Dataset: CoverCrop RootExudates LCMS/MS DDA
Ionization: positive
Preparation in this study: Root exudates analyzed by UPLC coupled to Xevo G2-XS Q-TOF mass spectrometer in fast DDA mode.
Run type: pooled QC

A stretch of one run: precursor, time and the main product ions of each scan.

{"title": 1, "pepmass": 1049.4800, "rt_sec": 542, "mzs": [1049.4707, 1043.2100, 1026.7963, 996.5332, 878.7614, 742.3102, 721.1908, 713.3318, 711.3102, 706.3035, 705.2986, 563.0928, 502.3510, 367.1554], "intensities": [100, 3, 4, 3, 3, 2, 3, 3, 7, 3, 10, 3, 2, 7]}

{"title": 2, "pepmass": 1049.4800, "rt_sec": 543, "mzs": [1049.4678, 1030.8691, 1021.5132, 1005.4780, 995.5684, 927.5352, 879.3870, 765.8040, 744.1495, 705.3135, 705.2888, 696.7048, 544.9098, 367.1527], "intensities": [100, 1, 1, 1, 3, 2, 2, 2, 1, 4, 2, 1, 2, 1]}

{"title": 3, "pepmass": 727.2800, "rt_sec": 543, "mzs": [715.0046, 687.3965, 687.3431, 686.2900, 645.9055, 631.8304, 601.3353, 488.1092, 444.7888, 384.1299, 383.1757, 383.1243, 367.1515, 104.1071], "intensities": [6, 6, 6, 8, 5, 6, 10, 7, 7, 5, 7, 100, 25, 6]}

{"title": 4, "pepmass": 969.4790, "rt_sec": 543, "mzs": [952.5024, 856.4116, 839.9547, 804.6127, 765.8818, 759.2736, 702.0494, 635.9631, 627.3016, 627.2894, 527.5545, 414.2655, 367.1396, 211.1359], "intensities": [29, 31, 39, 26, 30, 92, 26, 100, 98, 32, 34, 31, 56, 26]}

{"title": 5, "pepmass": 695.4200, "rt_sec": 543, "mzs": [678.4843, 658.7210, 629.4269, 439.2484, 436.7635, 436.2859, 395.2795, 367.1469, 359.1507, 352.1893, 335.2171, 229.1458, 224.1489, 195.0614], "intensities": [27, 22, 22, 25, 25, 42, 24, 100, 25, 28, 26, 52, 23, 25]}

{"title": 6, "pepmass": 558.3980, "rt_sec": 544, "mzs": [540.2050, 518.2998, 501.3419, 375.1299, 368.1488, 366.6840, 293.2199, 265.1819, 207.0105, 163.0768, 133.0857, 105.0351, 73.0645, 71.0838], "intensities": [27, 25, 25, 23, 25, 23, 29, 31, 40, 32, 100, 34, 27, 32]}

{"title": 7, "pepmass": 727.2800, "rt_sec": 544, "mzs": [727.2795, 716.9069, 686.3572, 667.3877, 645.2639, 520.0867, 464.4577, 383.2121, 383.1253, 367.1545, 366.1138, 358.2632, 265.1087, 100.1063], "intensities": [21, 4, 4, 4, 4, 4, 5, 6, 100, 9, 6, 4, 4, 7]}

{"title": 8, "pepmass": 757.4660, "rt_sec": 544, "mzs": [757.4547, 717.8588, 711.3011, 695.2705, 676.3622, 673.0066, 633.0397, 589.3843, 577.3099, 387.1886, 375.1526, 367.1527, 237.0793, 142.8470], "intensities": [100, 7, 13, 11, 18, 10, 8, 7, 8, 7, 8, 14, 8, 7]}

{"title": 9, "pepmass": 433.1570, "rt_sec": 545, "mzs": [415.2391, 311.1933, 311.1816, 293.1750, 279.1615, 278.1436, 264.1344, 251.1666, 251.1543, 233.1518, 219.1467, 219.1368, 191.1392, 184.0985], "intensities": [11, 9, 11, 13, 100, 7, 8, 42, 9, 18, 15, 23, 9, 8]}

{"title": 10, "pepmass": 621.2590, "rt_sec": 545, "mzs": [575.2739, 555.1369, 550.2946, 459.2256, 456.2552, 441.2946, 438.3199, 399.1820, 379.2222, 374.2298, 242.2171, 193.1235, 179.1240, 159.0733], "intensities": [96, 57, 92, 81, 55, 100, 60, 55, 72, 57, 55, 70, 55, 53]}

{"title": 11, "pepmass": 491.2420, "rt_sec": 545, "mzs": [491.2357, 475.0993, 473.3796, 433.3707, 433.2515, 410.1302, 389.2513, 387.2896, 369.1391, 369.1093, 367.1952, 321.1742, 165.1171, 133.0891], "intensities": [18, 32, 15, 13, 13, 100, 20, 15, 13, 22, 16, 13, 14, 13]}

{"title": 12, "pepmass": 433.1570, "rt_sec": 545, "mzs": [416.3078, 351.1796, 351.1258, 311.1871, 293.1746, 279.1603, 251.1632, 247.1432, 247.1317, 223.1698, 219.1367, 192.9938, 191.1444, 100.1120], "intensities": [6, 9, 12, 6, 14, 100, 33, 7, 15, 9, 36, 7, 22, 11]}

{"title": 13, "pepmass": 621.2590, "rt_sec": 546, "mzs": [619.3105, 581.2419, 538.4830, 534.1966, 525.9039, 480.8775, 422.2360, 406.1996, 372.1539, 325.2336, 248.1014, 221.1462, 176.0528, 121.0485], "intensities": [21, 62, 21, 27, 100, 24, 25, 22, 26, 39, 22, 27, 37, 31]}

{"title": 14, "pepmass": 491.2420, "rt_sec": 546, "mzs": [491.2494, 473.2461, 410.1353, 369.1212, 369.1033, 368.1080, 367.1000, 357.1441, 318.9970, 278.1501, 251.0649, 213.0584, 168.0677, 100.1122], "intensities": [98, 26, 100, 15, 66, 16, 12, 13, 17, 12, 13, 16, 14, 20]}

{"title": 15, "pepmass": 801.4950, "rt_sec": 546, "mzs": [801.4910, 784.3665, 783.3054, 742.4558, 720.9197, 714.3315, 648.8735, 613.3182, 542.9770, 488.2982, 443.2039, 367.1432, 252.1127, 207.0608], "intensities": [100, 5, 6, 9, 5, 7, 5, 5, 5, 5, 6, 5, 6, 6]}

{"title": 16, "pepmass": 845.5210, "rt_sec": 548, "mzs": [845.5129, 828.4449, 827.8419, 809.5164, 788.0742, 679.2990, 667.8054, 614.2128, 593.3105, 577.7276, 560.1061, 467.2232, 303.1392, 269.0880], "intensities": [100, 16, 16, 12, 16, 12, 22, 13, 16, 13, 13, 16, 13, 13]}

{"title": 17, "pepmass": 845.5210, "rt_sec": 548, "mzs": [845.5174, 829.2919, 806.3310, 806.2872, 805.2211, 665.4633, 541.7454, 501.1718, 453.2056, 450.2478, 421.2637, 419.9432, 367.1548, 322.2217], "intensities": [100, 8, 6, 5, 6, 6, 7, 6, 12, 6, 7, 5, 6, 6]}

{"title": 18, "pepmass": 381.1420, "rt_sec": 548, "mzs": [341.2113, 335.1821, 319.2575, 300.8830, 299.1316, 295.1834, 265.1797, 252.8348, 241.2750, 231.2176, 226.0453, 175.0755, 165.1265, 109.0510], "intensities": [100, 8, 13, 10, 7, 8, 7, 10, 15, 9, 8, 9, 7, 9]}

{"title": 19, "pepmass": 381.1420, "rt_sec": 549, "mzs": [341.2261, 341.2130, 340.1844, 257.1909, 255.1578, 240.2795, 198.9970, 198.9691, 171.0026, 170.0031, 161.0619, 147.1248, 141.0903, 121.0672], "intensities": [24, 100, 6, 8, 8, 8, 6, 11, 8, 6, 14, 11, 6, 7]}

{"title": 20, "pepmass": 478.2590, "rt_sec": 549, "mzs": [459.3487, 438.1983, 438.1824, 422.2167, 419.3019, 403.2292, 355.1220, 351.1292, 331.1830, 295.1636, 294.1490, 265.1228, 207.0672, 164.9286], "intensities": [41, 39, 89, 41, 35, 64, 48, 100, 56, 54, 31, 80, 54, 29]}

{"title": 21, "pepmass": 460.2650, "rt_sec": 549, "mzs": [384.0164, 378.1829, 363.1255, 317.2068, 303.2390, 292.1600, 279.1615, 251.1620, 249.1438, 238.1571, 233.1489, 229.1644, 219.1356, 155.1024], "intensities": [58, 74, 59, 41, 80, 55, 100, 64, 61, 42, 59, 44, 64, 39]}

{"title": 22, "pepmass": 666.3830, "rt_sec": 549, "mzs": [659.2784, 648.5598, 641.5688, 567.3337, 530.2623, 522.2905, 475.2647, 438.9990, 375.2053, 300.9959, 217.1600, 177.0957, 143.1400, 133.0939], "intensities": [61, 67, 48, 53, 34, 36, 100, 52, 67, 41, 53, 47, 89, 47]}

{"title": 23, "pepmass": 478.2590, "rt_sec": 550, "mzs": [459.9314, 443.3331, 438.2326, 438.2091, 438.1882, 396.1047, 379.1634, 363.1569, 351.1339, 337.2356, 283.2506, 198.0280, 177.0576, 96.0957], "intensities": [67, 51, 53, 100, 79, 74, 82, 82, 84, 77, 49, 77, 60, 54]}

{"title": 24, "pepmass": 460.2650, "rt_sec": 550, "mzs": [442.2568, 429.2533, 402.1766, 401.1959, 378.1814, 376.1849, 376.1551, 336.1455, 298.0305, 251.1674, 222.9745, 218.1649, 196.1035, 135.1225], "intensities": [43, 73, 41, 56, 100, 51, 65, 44, 39, 51, 44, 61, 64, 49]}

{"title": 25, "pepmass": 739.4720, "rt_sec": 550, "mzs": [739.4792, 724.7512, 708.3765, 705.3935, 696.3747, 676.4026, 626.3467, 623.3123, 559.3181, 501.6101, 462.3180, 442.3554, 332.0761, 100.1141], "intensities": [100, 7, 5, 10, 5, 10, 6, 10, 6, 18, 7, 6, 7, 6]}

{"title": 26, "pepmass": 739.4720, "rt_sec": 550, "mzs": [716.6678, 699.5258, 660.3358, 623.8633, 614.2678, 598.8685, 575.2161, 572.3744, 535.2479, 529.2843, 515.2473, 355.1947, 312.2174, 179.0716], "intensities": [60, 31, 71, 100, 32, 33, 32, 31, 44, 40, 44, 65, 35, 37]}

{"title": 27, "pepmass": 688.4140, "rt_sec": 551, "mzs": [675.1931, 622.4647, 595.2204, 488.7816, 463.2533, 461.3461, 449.0303, 420.6932, 393.2021, 357.1489, 355.1788, 315.0944, 209.0757, 87.0406], "intensities": [74, 60, 100, 70, 67, 72, 74, 86, 63, 88, 60, 60, 60, 81]}

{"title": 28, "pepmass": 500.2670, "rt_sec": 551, "mzs": [465.2404, 461.2908, 460.2096, 439.2935, 437.1659, 426.3123, 400.3288, 390.1322, 368.2210, 357.1994, 260.2134, 236.1376, 189.0050, 180.1421], "intensities": [40, 37, 42, 37, 38, 37, 37, 37, 32, 35, 58, 100, 63, 52]}

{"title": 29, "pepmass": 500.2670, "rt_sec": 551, "mzs": [482.2742, 460.2417, 459.3188, 459.2726, 459.2275, 419.1561, 419.1437, 417.0672, 416.3257, 403.2486, 388.3089, 358.1611, 210.0874, 100.1217], "intensities": [85, 65, 92, 65, 67, 57, 100, 55, 55, 50, 48, 67, 77, 80]}

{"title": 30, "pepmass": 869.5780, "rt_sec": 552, "mzs": [869.5675, 860.9603, 854.2331, 853.3769, 847.8610, 813.2214, 781.4102, 705.8704, 584.3813, 575.3160, 529.2640, 493.1158, 453.1959, 427.1895], "intensities": [100, 9, 9, 13, 11, 18, 10, 12, 9, 34, 11, 11, 9, 14]}

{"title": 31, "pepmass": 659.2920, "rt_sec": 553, "mzs": [641.3846, 578.0660, 577.3055, 559.3442, 467.2289, 384.1388, 365.2523, 358.1491, 357.1502, 357.1383, 355.0890, 325.1548, 294.1579, 140.0715], "intensities": [17, 24, 28, 20, 20, 33, 21, 30, 100, 22, 17, 39, 17, 22]}

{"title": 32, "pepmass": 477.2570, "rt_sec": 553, "mzs": [459.3140, 441.2990, 435.3277, 419.3745, 395.1911, 355.1264, 355.1152, 354.1334, 351.1240, 333.1930, 275.1488, 260.1014, 204.0041, 183.1200], "intensities": [43, 23, 20, 40, 58, 100, 80, 59, 74, 20, 20, 26, 26, 20]}

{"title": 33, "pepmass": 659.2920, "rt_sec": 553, "mzs": [659.2823, 619.3455, 611.4159, 591.1456, 589.1850, 578.3259, 522.3287, 454.2672, 447.2558, 397.2161, 393.2794, 358.1639, 357.1496, 357.1329], "intensities": [31, 12, 13, 12, 20, 49, 17, 12, 14, 13, 12, 23, 100, 18]}

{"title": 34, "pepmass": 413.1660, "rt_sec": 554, "mzs": [373.2456, 372.2494, 372.1420, 357.1501, 326.1431, 325.1783, 295.1322, 249.1472, 243.2079, 210.0865, 209.0806, 209.0622, 149.0253, 137.1339], "intensities": [45, 50, 39, 60, 34, 76, 55, 50, 32, 38, 100, 30, 58, 31]}

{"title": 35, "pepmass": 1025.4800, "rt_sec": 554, "mzs": [1011.5313, 967.9818, 819.3765, 707.3141, 707.2870, 693.4169, 693.3077, 692.3250, 692.2966, 691.3063, 618.6638, 357.1450, 133.0837, 125.0983], "intensities": [14, 4, 5, 6, 9, 4, 8, 13, 20, 100, 4, 12, 4, 4]}

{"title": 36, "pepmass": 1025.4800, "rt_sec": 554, "mzs": [1025.4650, 1002.9289, 940.5807, 926.4640, 791.7970, 707.2991, 696.9194, 693.3298, 692.3085, 691.3066, 691.2761, 660.6674, 507.2699, 469.3649], "intensities": [100, 1, 1, 1, 1, 1, 1, 1, 4, 10, 1, 1, 1, 1]}

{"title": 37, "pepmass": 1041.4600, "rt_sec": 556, "mzs": [1036.6150, 1024.5668, 1001.5209, 955.5758, 902.7583, 886.9426, 834.0928, 772.5864, 731.3765, 708.2776, 707.2774, 674.3253, 398.2206, 285.1805], "intensities": [32, 60, 36, 36, 34, 74, 29, 31, 30, 100, 75, 42, 32, 38]}

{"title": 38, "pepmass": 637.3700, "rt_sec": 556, "mzs": [627.9294, 613.8497, 608.3288, 597.3450, 550.8841, 549.3093, 536.2830, 475.1753, 450.2208, 374.2063, 353.1291, 346.1540, 261.1355, 152.1174], "intensities": [96, 43, 52, 81, 44, 44, 43, 44, 46, 43, 54, 100, 44, 61]}

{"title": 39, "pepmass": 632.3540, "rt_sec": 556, "mzs": [632.3519, 615.3592, 610.3729, 591.3176, 577.3324, 574.1953, 529.1889, 488.3793, 468.3821, 465.2575, 312.9861, 279.1923, 135.0843, 89.0630], "intensities": [100, 38, 32, 32, 50, 32, 30, 34, 32, 54, 30, 37, 35, 34]}

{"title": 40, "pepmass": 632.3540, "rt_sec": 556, "mzs": [632.3607, 591.8408, 591.3567, 571.4247, 510.0769, 486.2151, 466.3407, 465.2429, 333.1826, 235.1694, 211.1093, 195.0520, 151.0742, 151.0659], "intensities": [100, 8, 22, 9, 12, 11, 8, 13, 8, 9, 9, 9, 14, 9]}

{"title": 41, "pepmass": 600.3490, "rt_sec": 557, "mzs": [583.3438, 565.3521, 556.7990, 526.0795, 415.1104, 390.1940, 384.7375, 296.1559, 279.1354, 267.1179, 146.0965, 133.0856, 123.0870, 101.1151], "intensities": [44, 42, 60, 72, 40, 39, 44, 58, 61, 51, 77, 42, 100, 39]}

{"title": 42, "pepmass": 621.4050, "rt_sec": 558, "mzs": [621.4062, 582.3698, 540.0579, 490.7544, 475.2364, 446.2904, 379.2317, 373.1897, 357.1489, 356.1425, 309.2626, 289.1810, 209.0754, 83.0868], "intensities": [100, 6, 7, 10, 7, 7, 6, 7, 9, 6, 7, 7, 10, 11]}

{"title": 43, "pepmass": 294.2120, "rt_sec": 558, "mzs": [278.1172, 251.1633, 212.1641, 183.1162, 182.1163, 149.0330, 147.1223, 138.0978, 137.0669, 121.1008, 100.0401, 83.0190, 83.0130, 71.0878], "intensities": [6, 5, 6, 6, 37, 5, 8, 5, 6, 6, 100, 6, 11, 9]}

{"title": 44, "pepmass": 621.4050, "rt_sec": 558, "mzs": [621.4135, 592.8063, 581.3597, 581.3377, 563.3068, 561.3444, 522.0603, 513.4501, 453.7502, 357.1529, 315.1458, 302.0845, 138.0014, 103.0776], "intensities": [100, 10, 11, 8, 14, 9, 38, 14, 10, 11, 8, 10, 16, 8]}

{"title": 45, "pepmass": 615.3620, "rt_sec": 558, "mzs": [585.3416, 575.3680, 541.2399, 495.2899, 440.1996, 421.2419, 418.7000, 407.1330, 379.2896, 341.2502, 197.0526, 133.0912, 111.0826, 89.0639], "intensities": [100, 52, 34, 38, 52, 34, 53, 30, 30, 30, 32, 66, 34, 76]}

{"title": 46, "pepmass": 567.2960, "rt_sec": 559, "mzs": [567.2919, 524.1936, 511.7138, 506.3233, 481.1535, 425.1255, 393.2229, 379.2231, 368.1310, 292.1334, 285.9169, 227.1265, 207.0167, 141.0951], "intensities": [100, 24, 20, 39, 26, 20, 28, 35, 41, 23, 28, 20, 26, 24]}

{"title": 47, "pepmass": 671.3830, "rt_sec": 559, "mzs": [671.3770, 656.2239, 654.2858, 632.3854, 631.3854, 575.5366, 568.6738, 544.2533, 384.2467, 357.1522, 353.1130, 337.2319, 307.1849, 136.0529], "intensities": [21, 8, 13, 11, 10, 7, 6, 11, 7, 100, 6, 7, 21, 8]}

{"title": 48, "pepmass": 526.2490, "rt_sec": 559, "mzs": [482.8098, 413.1286, 412.2311, 409.2072, 357.1628, 350.4222, 304.1999, 247.1625, 246.0992, 216.1080, 212.0933, 211.0807, 151.0736, 128.0714], "intensities": [57, 45, 55, 54, 60, 55, 45, 54, 100, 63, 66, 57, 52, 57]}

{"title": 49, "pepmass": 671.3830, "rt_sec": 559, "mzs": [671.3831, 654.4246, 635.3626, 632.7433, 629.1669, 628.4418, 598.3941, 373.1057, 357.1482, 353.2401, 249.1898, 204.1539, 101.0670, 89.0627], "intensities": [6, 9, 8, 7, 9, 9, 7, 6, 100, 10, 11, 13, 9, 15]}

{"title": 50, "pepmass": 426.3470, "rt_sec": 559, "mzs": [398.2834, 389.2543, 345.2133, 345.1650, 344.1224, 324.3197, 323.3247, 323.3117, 322.3135, 322.2987, 289.1446, 276.1780, 233.1528, 81.0727], "intensities": [13, 6, 6, 7, 7, 6, 38, 100, 27, 9, 7, 6, 6, 9]}

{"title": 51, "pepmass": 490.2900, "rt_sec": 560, "mzs": [490.2850, 410.1430, 410.1218, 409.1306, 408.1412, 408.1273, 369.0982, 368.1064, 367.1249, 367.1021, 367.0786, 313.0469, 280.2406, 194.1308], "intensities": [8, 59, 21, 11, 27, 49, 22, 18, 7, 100, 8, 7, 7, 7]}

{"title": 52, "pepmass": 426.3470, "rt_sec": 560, "mzs": [409.1683, 385.2432, 369.1052, 324.3217, 323.3242, 323.3113, 322.3168, 289.1039, 204.1900, 200.0831, 185.0315, 174.1374, 173.1414, 161.1367], "intensities": [6, 11, 8, 8, 35, 100, 8, 7, 6, 6, 6, 5, 7, 5]}

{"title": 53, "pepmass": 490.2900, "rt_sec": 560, "mzs": [447.2423, 410.1476, 410.1299, 409.1387, 409.1226, 408.1370, 408.1217, 391.2592, 369.0972, 368.1145, 367.1025, 365.0887, 351.1504, 232.0807], "intensities": [9, 13, 58, 10, 15, 28, 29, 10, 15, 15, 100, 12, 16, 15]}

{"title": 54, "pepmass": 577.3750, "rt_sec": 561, "mzs": [559.4041, 547.3217, 543.3842, 539.8041, 537.4142, 456.3066, 450.3679, 411.1718, 405.1445, 359.8860, 265.1840, 261.1223, 130.0902, 125.1019], "intensities": [81, 45, 50, 51, 38, 33, 35, 52, 62, 38, 65, 100, 42, 32]}

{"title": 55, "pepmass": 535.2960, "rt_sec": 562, "mzs": [517.3522, 500.3226, 476.2081, 447.2397, 437.3539, 434.0657, 424.7469, 419.2615, 413.1494, 412.1234, 354.1997, 331.1310, 327.1157, 270.3204], "intensities": [54, 54, 56, 52, 50, 56, 56, 72, 70, 80, 92, 60, 78, 100]}

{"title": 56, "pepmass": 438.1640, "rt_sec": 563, "mzs": [395.2020, 394.2166, 394.1965, 392.3172, 365.1423, 357.1605, 357.1445, 224.9515, 224.9397, 113.1121], "intensities": [10, 7, 42, 3, 4, 65, 100, 12, 4, 3]}

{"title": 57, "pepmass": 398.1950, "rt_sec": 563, "mzs": [358.1689, 358.1493, 357.1488, 344.7202, 307.1826, 291.2687, 256.2766, 231.1501, 105.0717, 98.0793], "intensities": [5, 4, 100, 4, 3, 5, 4, 9, 6, 4]}

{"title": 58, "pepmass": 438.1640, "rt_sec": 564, "mzs": [395.2024, 394.2009, 357.1485, 224.9574, 224.9471], "intensities": [6, 59, 100, 5, 14]}

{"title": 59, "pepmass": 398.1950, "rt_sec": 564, "mzs": [381.2990, 358.1621, 358.1440, 357.2101, 357.1636, 357.1461, 329.8445, 317.1956, 232.1468, 212.0948, 212.0305, 186.1476, 121.1083, 70.0780], "intensities": [9, 18, 16, 6, 19, 100, 6, 9, 7, 4, 4, 7, 4, 5]}

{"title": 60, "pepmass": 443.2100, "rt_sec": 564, "mzs": [443.2133, 424.1298, 358.0648, 331.2272, 317.1333, 312.8549, 299.1112, 295.1092, 289.1770, 260.9834, 256.1733, 169.1269, 167.1088, 161.0874], "intensities": [100, 40, 42, 33, 63, 25, 21, 25, 63, 37, 25, 62, 33, 23]}

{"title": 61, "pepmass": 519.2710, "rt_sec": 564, "mzs": [499.3036, 473.1757, 406.0979, 398.2448, 358.1521, 356.1267, 351.1392, 347.1591, 333.2157, 330.3298, 304.1224, 235.1534, 213.0560, 203.0611], "intensities": [85, 74, 85, 74, 64, 74, 85, 69, 92, 95, 69, 100, 67, 62]}

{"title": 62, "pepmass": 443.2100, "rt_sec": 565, "mzs": [385.8703, 332.0973, 317.1406, 315.1384, 315.1198, 299.2291, 281.1588, 248.0459, 216.1464, 215.1582, 189.0282, 171.0088, 167.1070, 148.0728], "intensities": [64, 37, 100, 25, 35, 34, 26, 24, 37, 47, 49, 45, 43, 25]}

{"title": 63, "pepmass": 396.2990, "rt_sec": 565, "mzs": [357.1507, 314.2872, 296.2589, 239.1474, 231.1406, 231.1315, 203.1464, 177.1108, 175.1588, 134.0903, 133.0897, 133.0826, 89.0655, 89.0596], "intensities": [39, 10, 25, 22, 75, 27, 32, 11, 15, 21, 100, 24, 39, 64]}

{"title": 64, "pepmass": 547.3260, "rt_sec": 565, "mzs": [530.3238, 512.3312, 489.3463, 488.3740, 420.1989, 316.2486, 291.0078, 247.2124, 227.2001, 218.1988, 211.1745, 208.1382, 178.1523, 82.9492], "intensities": [33, 37, 35, 45, 35, 33, 29, 29, 56, 100, 31, 31, 30, 35]}

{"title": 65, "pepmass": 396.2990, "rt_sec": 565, "mzs": [357.1549, 297.2728, 239.1500, 231.1469, 231.1365, 203.1508, 203.1403, 185.1299, 137.0620, 134.0870, 133.0878, 89.0657, 89.0577, 71.0852], "intensities": [100, 13, 18, 27, 57, 14, 23, 15, 12, 15, 84, 26, 59, 20]}

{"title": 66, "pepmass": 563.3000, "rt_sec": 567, "mzs": [555.2789, 546.3290, 527.3279, 501.3894, 481.7827, 481.2085, 481.0920, 441.7939, 433.6933, 414.1866, 347.2016, 281.2005, 193.1466, 185.0837], "intensities": [27, 30, 26, 29, 29, 26, 70, 100, 27, 24, 61, 26, 28, 29]}

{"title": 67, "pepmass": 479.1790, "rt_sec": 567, "mzs": [439.2555, 439.2381, 437.1948, 436.3422, 435.2197, 427.7459, 373.2511, 351.1317, 331.1396, 327.1198, 293.1804, 156.0570, 153.0544, 111.0078], "intensities": [13, 16, 12, 9, 9, 10, 11, 100, 10, 9, 11, 10, 8, 10]}

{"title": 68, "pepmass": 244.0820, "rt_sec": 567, "mzs": [230.1863, 229.0872, 228.0865, 178.0889, 159.0755, 153.0145, 149.1269, 145.0324, 134.1038, 119.0835, 115.9752, 107.0647, 95.0832, 91.0581], "intensities": [50, 28, 83, 100, 65, 33, 27, 34, 28, 28, 41, 26, 34, 30]}

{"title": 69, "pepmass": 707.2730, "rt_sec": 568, "mzs": [707.2802, 662.1342, 608.3626, 587.3967, 587.2737, 556.1948, 552.3992, 531.2142, 466.2104, 413.1822, 373.1217, 251.0984, 222.1577, 220.1793], "intensities": [72, 8, 7, 5, 6, 9, 10, 6, 5, 6, 100, 5, 6, 6]}

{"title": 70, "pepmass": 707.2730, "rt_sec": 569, "mzs": [707.2834, 667.3718, 647.3765, 645.8256, 631.3714, 616.3837, 567.3245, 565.2040, 509.1119, 465.1949, 373.1209, 359.1562, 308.1890, 297.1657], "intensities": [53, 4, 5, 4, 9, 4, 4, 9, 10, 4, 100, 6, 5, 4]}

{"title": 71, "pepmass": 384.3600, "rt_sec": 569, "mzs": [351.2289, 343.2461, 343.2274, 303.2800, 298.3582, 298.3463, 298.3315, 276.2675, 241.0806, 231.0905, 217.1964, 201.1313, 123.1185, 80.0512], "intensities": [52, 32, 59, 61, 45, 69, 30, 100, 34, 48, 28, 46, 29, 33]}

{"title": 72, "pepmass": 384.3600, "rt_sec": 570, "mzs": [368.2597, 367.1901, 345.1783, 344.2210, 343.2303, 343.1763, 303.2846, 287.1417, 250.2314, 247.0558, 237.0989, 221.2033, 217.1204, 187.1496], "intensities": [49, 48, 45, 48, 100, 57, 82, 45, 41, 46, 39, 50, 43, 41]}

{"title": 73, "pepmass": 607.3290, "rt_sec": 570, "mzs": [607.3374, 589.3489, 563.3128, 558.1773, 507.1838, 506.1980, 489.3284, 436.3666, 420.2314, 420.2000, 419.3068, 358.1652, 333.2639, 301.1364], "intensities": [100, 18, 14, 14, 16, 14, 15, 14, 30, 19, 27, 17, 13, 29]}

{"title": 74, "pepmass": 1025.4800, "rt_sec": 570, "mzs": [1025.4653, 1023.5787, 966.5512, 962.2415, 939.3901, 870.0447, 707.2869, 695.3303, 692.2922, 691.3090, 580.3470, 555.3382, 534.3734, 357.1534], "intensities": [100, 6, 7, 7, 7, 13, 8, 6, 6, 11, 7, 7, 7, 7]}

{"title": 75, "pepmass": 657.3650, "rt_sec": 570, "mzs": [617.2967, 574.1139, 570.9868, 515.0900, 500.2315, 492.2739, 485.3012, 431.3201, 426.2090, 357.1629, 357.1482, 354.9986, 337.1139, 330.9859], "intensities": [61, 79, 74, 100, 82, 68, 63, 61, 79, 74, 63, 82, 63, 63]}

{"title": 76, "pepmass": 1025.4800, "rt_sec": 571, "mzs": [1025.4688, 967.3771, 938.1359, 924.5657, 916.3741, 871.3949, 799.2711, 759.7166, 691.2839, 682.3660, 614.1273, 554.2352, 480.7926, 301.2055], "intensities": [100, 5, 5, 4, 4, 4, 4, 5, 3, 13, 5, 4, 6, 4]}

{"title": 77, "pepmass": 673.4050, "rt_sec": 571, "mzs": [655.2103, 591.2286, 472.8621, 462.2320, 391.1961, 359.1570, 359.1362, 339.1998, 314.0953, 279.2305, 270.1439, 163.0933, 141.1641, 133.0913], "intensities": [28, 27, 100, 37, 33, 27, 32, 50, 50, 29, 28, 42, 30, 48]}

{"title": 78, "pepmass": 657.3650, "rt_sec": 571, "mzs": [657.3560, 628.6946, 621.3282, 587.2783, 488.2686, 429.3057, 392.2076, 354.2191, 312.0677, 275.1487, 245.1496, 101.0711, 101.0602, 95.0841], "intensities": [79, 100, 25, 26, 19, 27, 19, 19, 19, 43, 20, 32, 33, 20]}

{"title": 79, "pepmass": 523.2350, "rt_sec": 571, "mzs": [482.2095, 478.2871, 442.8159, 439.2628, 405.2466, 397.2912, 357.1488, 328.7258, 251.1518, 244.2144, 239.0329, 183.1856, 144.0838, 100.1160], "intensities": [30, 81, 40, 33, 49, 30, 100, 31, 35, 37, 44, 37, 43, 72]}

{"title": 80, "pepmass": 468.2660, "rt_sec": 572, "mzs": [440.2077, 437.1477, 433.0963, 427.1946, 397.6997, 385.8608, 369.1622, 323.1490, 298.1539, 294.1391, 177.1214, 165.1020, 133.9842, 105.0336], "intensities": [53, 45, 100, 37, 71, 37, 76, 69, 68, 39, 82, 71, 39, 60]}

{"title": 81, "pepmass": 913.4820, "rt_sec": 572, "mzs": [913.4766, 906.3003, 873.3429, 831.2202, 831.1041, 780.2280, 729.3216, 608.7746, 578.8734, 578.4048, 476.2854, 361.8817, 243.1188, 239.1931], "intensities": [100, 3, 5, 3, 2, 3, 3, 3, 5, 2, 4, 3, 3, 4]}

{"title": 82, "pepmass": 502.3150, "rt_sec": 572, "mzs": [278.2289, 277.2213, 241.1463, 233.1902, 221.1187, 175.0962, 165.0952, 165.0878, 131.0768, 121.0701, 121.0621, 103.0425, 88.0551, 87.0447], "intensities": [26, 59, 82, 37, 26, 26, 71, 32, 31, 34, 25, 100, 30, 52]}

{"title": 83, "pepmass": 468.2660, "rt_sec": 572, "mzs": [468.2635, 451.0364, 427.2674, 427.2206, 427.2034, 412.1497, 410.2885, 315.1833, 293.1799, 243.1923, 224.2106, 133.0886, 127.1114, 90.0681], "intensities": [60, 60, 56, 50, 74, 58, 50, 52, 100, 68, 48, 80, 60, 70]}

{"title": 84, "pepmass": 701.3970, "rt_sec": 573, "mzs": [701.4069, 685.4957, 683.8422, 665.3577, 536.2531, 499.2404, 467.2762, 415.1060, 413.2512, 353.1782, 271.1327, 261.1078, 255.0947, 101.0627], "intensities": [100, 13, 8, 7, 6, 18, 6, 7, 7, 8, 7, 11, 6, 11]}

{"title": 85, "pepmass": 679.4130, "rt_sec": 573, "mzs": [679.4102, 651.4257, 637.5759, 633.3596, 580.2953, 566.1427, 542.2246, 472.2805, 451.3949, 450.2513, 416.9793, 358.1961, 284.0620, 195.1047], "intensities": [100, 22, 11, 11, 9, 15, 14, 9, 10, 14, 10, 15, 10, 9]}

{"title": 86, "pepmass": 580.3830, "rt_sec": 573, "mzs": [577.0919, 562.3797, 520.3851, 466.0881, 465.2543, 357.1418, 303.2466, 302.0878, 301.0816, 283.2336, 194.1545, 180.0636, 145.1058, 126.1190], "intensities": [66, 66, 61, 51, 61, 51, 61, 54, 81, 100, 76, 51, 51, 61]}

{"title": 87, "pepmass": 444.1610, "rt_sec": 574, "mzs": [403.2903, 370.1472, 369.1569, 367.2032, 313.1017, 313.0890, 234.0866, 225.0781, 208.0676, 207.0629, 193.0421, 182.1569, 181.0889, 165.0158], "intensities": [5, 7, 100, 7, 9, 7, 5, 10, 5, 28, 8, 4, 5, 5]}

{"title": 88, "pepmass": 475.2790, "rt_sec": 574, "mzs": [435.2491, 435.0819, 416.2181, 373.1922, 353.1314, 352.1347, 351.1761, 336.9067, 287.2092, 272.2021, 264.2065, 243.0965, 193.0534, 81.0705], "intensities": [48, 67, 33, 30, 100, 95, 33, 63, 33, 35, 37, 30, 34, 34]}

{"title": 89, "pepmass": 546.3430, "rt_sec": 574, "mzs": [417.2105, 285.1679, 277.2178, 233.1928, 209.1166, 175.0943, 165.0990, 147.0651, 133.0882, 131.0710, 121.0659, 103.0493, 103.0384, 87.0440], "intensities": [62, 50, 87, 26, 28, 31, 20, 29, 27, 100, 45, 25, 98, 41]}

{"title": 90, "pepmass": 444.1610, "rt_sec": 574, "mzs": [427.3464, 409.2621, 370.1594, 369.1567, 369.1415, 208.0682, 207.0785, 207.0706, 193.0644, 165.0217, 139.0390, 131.0917, 117.0539, 105.0407], "intensities": [13, 11, 32, 100, 25, 11, 11, 12, 9, 10, 25, 16, 11, 11]}

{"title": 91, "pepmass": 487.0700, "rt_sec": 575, "mzs": [456.2760, 427.2033, 406.1905, 387.2145, 376.3621, 369.0294, 365.1504, 339.2278, 322.2746, 310.2159, 265.0329, 260.1829, 163.1370, 100.0450], "intensities": [5, 5, 7, 6, 7, 5, 100, 5, 7, 5, 5, 7, 6, 7]}
